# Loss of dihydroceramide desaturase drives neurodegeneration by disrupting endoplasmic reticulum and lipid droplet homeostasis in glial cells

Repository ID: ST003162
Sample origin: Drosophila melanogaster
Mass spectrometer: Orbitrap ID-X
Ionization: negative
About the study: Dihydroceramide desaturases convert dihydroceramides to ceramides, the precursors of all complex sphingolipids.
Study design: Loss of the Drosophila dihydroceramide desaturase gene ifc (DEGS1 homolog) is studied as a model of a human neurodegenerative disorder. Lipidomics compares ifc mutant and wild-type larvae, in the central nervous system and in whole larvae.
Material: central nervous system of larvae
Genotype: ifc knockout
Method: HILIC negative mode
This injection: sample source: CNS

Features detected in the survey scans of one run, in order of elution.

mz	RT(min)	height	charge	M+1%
125.036	5.81	4.6e3	-	-
112.004	5.81	3.2e3	-	-
132.929	5.81	3.2e3	-	-
98.967	5.81	3.1e3	-	-
115.040	5.81	3.0e3	-	-
158.082	5.81	2.3e3	-	-
115.076	5.81	1.9e3	-	-
176.046	5.81	1.9e3	-	-
123.020	5.81	1.8e3	-	-
188.054	5.84	1.2e4	-	-
154.026	5.84	4.7e3	-	-
107.934	5.84	2.5e3	-	-
105.046	5.84	2.4e3	-	-
154.087	5.84	2.2e3	-	-
168.028	5.87	2.4e4	-	-
315.081	5.87	2.0e4	1	9
328.059	5.87	1.1e4	-	-
306.069	5.87	8.0e3	1	26
102.055	5.87	6.5e3	1	15
337.063	5.87	6.0e3	-	-
207.051	5.87	5.6e3	-	-
320.011	5.87	4.6e3	-	-
133.041	5.87	4.5e3	-	-
130.051	5.87	4.4e3	-	-
275.089	5.87	4.3e3	-	-
357.134	5.87	4.3e3	-	-
120.057	5.87	4.1e3	-	-
144.056	5.87	4.0e3	-	-
475.114	5.87	3.9e3	-	-
89.044	5.87	2.8e3	-	-
154.942	5.87	2.3e3	-	-
272.089	5.87	2.0e3	-	-
327.997	5.87	1.9e3	-	-
150.056	5.87	1.9e3	-	-
250.020	5.87	1.8e3	-	-
231.024	5.87	1.8e3	-	-
137.035	5.90	7.0e3	-	-
73.029	5.90	3.8e3	-	-
497.096	5.90	2.1e3	-	-
146.024	5.90	1.8e3	-	-
